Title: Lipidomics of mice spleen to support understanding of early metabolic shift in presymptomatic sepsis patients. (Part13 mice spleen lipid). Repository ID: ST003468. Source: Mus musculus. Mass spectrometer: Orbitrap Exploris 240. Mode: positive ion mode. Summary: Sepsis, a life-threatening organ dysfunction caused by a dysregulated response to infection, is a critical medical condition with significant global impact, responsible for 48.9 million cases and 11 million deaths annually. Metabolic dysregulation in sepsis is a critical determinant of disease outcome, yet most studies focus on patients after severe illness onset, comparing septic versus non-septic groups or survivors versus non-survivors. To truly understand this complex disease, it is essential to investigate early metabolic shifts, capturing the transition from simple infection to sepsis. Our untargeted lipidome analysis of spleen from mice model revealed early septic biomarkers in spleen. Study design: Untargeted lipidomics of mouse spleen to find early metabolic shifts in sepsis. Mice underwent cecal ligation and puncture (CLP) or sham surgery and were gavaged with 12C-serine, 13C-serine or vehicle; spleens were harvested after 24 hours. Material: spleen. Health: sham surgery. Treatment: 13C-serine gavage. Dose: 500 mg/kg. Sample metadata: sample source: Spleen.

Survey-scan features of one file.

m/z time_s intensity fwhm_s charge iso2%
843.602 271 1.2e6 4 1 20
806.508 272 2.9e5 5 - -
714.250 272 2.1e5 5 - -
823.604 273 1.0e6 5 1 12
412.306 273 4.3e5 5 2 -
640.195 274 1.8e6 4 1 45
299.062 274 5.2e5 5 1 14
297.082 274 4.1e5 5 1 20
557.451 274 2.2e5 5 - -
633.092 274 2.1e5 4 1 49
654.210 274 2.9e5 5 1 25
862.560 274 2.9e5 5 1 -
736.543 274 2.7e5 6 1 -
836.958 276 2.2e5 15 - -
658.439 276 1.4e6 4 1 12
585.349 276 6.4e5 4 1 -
630.407 277 3.3e5 4 - -
806.243 277 2.5e5 6 1 58
743.174 278 2.7e5 6 1 52
832.510 278 2.5e5 8 1 -
490.232 278 2.4e5 5 1 25
888.575 280 4.0e5 5 1 -
268.978 285 2.5e6 5 - -
817.260 285 2.5e6 5 - -
519.139 285 2.3e6 5 - -
429.089 285 2.2e6 5 - -
446.121 285 2.1e6 5 - -
285.010 285 1.6e6 6 - -
297.082 285 1.5e6 6 - -
281.052 285 1.2e6 6 - -
790.248 286 2.6e6 6 - -
223.064 286 2.2e6 5 - -
227.449 286 1.9e6 4 - -
779.325 286 1.8e6 6 - -
447.117 286 1.7e6 3 - -
227.022 286 1.2e6 4 - -
761.211 286 9.1e5 6 - -
389.112 286 2.7e6 5 - -
791.249 286 2.6e6 6 1 49
803.244 286 2.5e6 6 - -
359.028 286 2.4e6 5 - -
503.108 286 2.0e6 4 - -
356.070 286 2.0e6 5 - -
225.043 286 1.5e6 6 - -
357.067 286 1.1e6 6 - -
837.292 287 1.9e6 5 - -
653.441 288 1.7e6 5 1 -
704.213 288 7.2e5 13 - -
712.515 289 1.8e6 3 1 -
703.214 290 8.1e5 14 - -
613.164 290 2.4e5 14 - -
838.560 291 1.4e6 5 1 -
628.195 291 3.4e5 42 - -
447.117 291 2.8e5 5 - -
552.197 292 2.4e6 5 1 38
573.126 292 3.3e5 3 - -
914.195 292 2.9e5 3 1 -
843.515 292 2.3e5 3 - -
614.162 292 2.2e5 13 - -
751.620 292 2.3e6 5 1 16
376.314 292 1.4e6 5 2 -
515.365 292 2.1e5 5 - -
588.454 293 3.5e5 5 1 -
288.922 295 3.0e5 76 - -
608.465 295 2.3e5 7 1 -
745.154 295 1.5e6 5 1 62
819.239 295 2.7e5 5 - -
788.197 295 2.4e5 5 - -
482.405 295 2.3e5 76 1 -
789.197 295 2.1e5 4 - -
783.110 296 1.2e6 5 1 57
804.226 296 5.4e5 3 1 64
818.240 296 3.1e5 5 - -
864.575 297 7.6e5 5 1 14
614.469 297 2.5e5 5 1 -
836.199 297 1.8e6 6 1 66
696.483 297 6.7e5 5 1 -
865.231 297 2.8e5 7 - -
645.476 298 9.0e5 6 2 -
752.546 298 8.8e5 5 1 18
430.653 299 4.0e5 7 3 -
503.108 300 6.4e5 5 1 32
519.139 301 1.3e6 5 1 32
596.223 301 2.3e5 14 - -
878.570 303 4.7e5 6 1 19
818.239 303 2.4e5 5 - -
804.554 304 3.5e5 8 1 -
469.365 306 3.6e5 5 - -
972.164 306 3.4e5 10 1 86
822.147 306 2.7e5 5 1 67
566.213 307 4.1e5 5 1 34
429.373 307 1.2e6 4 1 9
448.391 307 2.7e5 5 1 -
864.232 307 2.1e5 13 - -
840.575 308 8.4e5 5 1 16
814.559 309 1.2e6 5 1 15
595.137 309 2.2e5 5 1 38
684.455 309 3.7e5 4 1 16
797.533 309 3.5e5 5 1 -
535.170 310 6.2e5 5 1 33
552.197 310 3.3e5 6 1 27
599.365 311 4.2e5 12 1 21
778.538 311 3.6e5 6 1 -
672.454 311 7.7e5 15 1 13
788.543 311 2.2e5 6 1 -
926.249 312 4.8e5 6 1 80
577.381 313 2.6e5 7 1 -
650.470 314 5.1e5 5 1 -
678.507 315 2.9e5 8 1 -
669.155 316 9.7e5 5 - -
670.156 316 6.8e5 5 - -
671.154 316 5.3e5 5 - -
714.215 316 3.3e5 5 1 53
645.475 316 2.2e5 6 2 -
780.554 317 5.0e5 7 1 -
783.110 318 2.3e6 6 1 67
767.135 318 1.9e6 5 1 57
818.242 318 1.5e6 5 1 54
745.154 318 5.3e5 5 1 56
788.196 318 2.9e5 5 - -
776.195 318 2.4e5 4 - -
763.544 319 4.7e5 6 1 19
673.167 319 3.0e5 6 1 29
789.197 319 2.5e5 5 - -
462.147 320 1.7e6 6 1 26
701.559 320 1.4e6 6 1 10
612.200 320 1.3e6 8 1 41
445.120 320 1.0e6 11 1 22
790.559 321 1.7e6 6 1 14
773.533 321 7.1e5 6 1 12
795.514 321 2.7e5 6 1 -
339.289 321 2.2e5 6 - -
808.512 323 9.9e5 6 1 21
804.553 323 9.6e5 10 - -
553.895 323 2.3e5 8 - -
806.559 323 2.1e5 8 - -
426.431 324 5.5e5 6 1 -
926.249 324 4.2e5 5 - -
356.070 325 4.1e5 5 - -
933.126 325 2.1e5 5 1 61
684.454 325 1.7e6 5 1 13
940.229 325 9.2e5 5 1 77
712.293 325 9.2e5 5 - -
969.260 325 5.8e5 5 1 48
968.260 325 5.8e5 6 - -
671.184 325 4.5e5 5 - -
697.253 325 4.1e5 5 - -
577.126 325 3.4e5 5 - -
672.179 325 3.4e5 4 - -
656.424 325 3.1e5 4 - -
711.268 325 3.0e5 5 - -
684.257 325 2.9e5 5 1 -
299.062 325 2.9e5 7 - -
804.265 325 2.8e5 6 - -
805.264 325 2.7e5 5 1 -
650.471 325 2.4e5 6 - -
594.158 326 2.6e6 5 - -
202.078 326 2.0e6 6 1 -
595.156 326 1.7e6 5 1 21
355.070 326 1.0e6 6 - -
704.523 326 9.6e5 9 1 -
371.101 326 8.8e5 6 1 21
691.172 326 7.6e5 5 1 43
713.294 326 7.5e5 5 1 34
726.305 326 6.5e5 5 1 47
805.558 326 5.5e5 10 - -
203.086 326 3.6e5 6 - -
927.251 326 3.5e5 7 1 73
578.127 326 2.5e5 5 1 -
765.634 326 2.3e5 6 - -
611.365 327 6.4e5 5 1 -
954.242 327 3.3e5 6 1 63
587.366 327 2.9e5 5 2 -
388.254 327 2.6e5 76 - -
744.260 327 2.4e5 24 1 -
350.892 327 2.4e5 75 - -
357.067 327 2.4e5 5 - -
914.346 327 2.3e5 5 - -
716.229 328 1.2e6 5 1 55
728.523 328 2.3e5 9 1 -
419.314 329 2.7e5 9 2 -
449.360 329 2.7e5 5 1 -
500.467 329 2.7e5 5 - -
837.620 330 5.7e5 7 1 22
427.378 330 3.4e5 5 1 -
880.584 330 2.1e5 6 1 -
876.561 332 1.6e6 6 1 16
859.533 332 4.6e5 6 1 15
834.528 332 4.4e5 8 1 26
752.536 332 2.4e5 5 1 -
881.515 332 2.3e5 6 1 -
972.164 332 2.2e5 6 1 68
599.503 332 2.5e5 6 1 -
754.538 333 1.7e6 7 1 12
804.226 333 1.0e6 6 1 56
783.110 333 7.6e5 6 1 59
767.136 333 6.4e5 6 1 57
745.154 333 4.0e5 6 - -
790.212 334 2.3e6 5 1 58
517.903 334 1.7e6 5 2 -
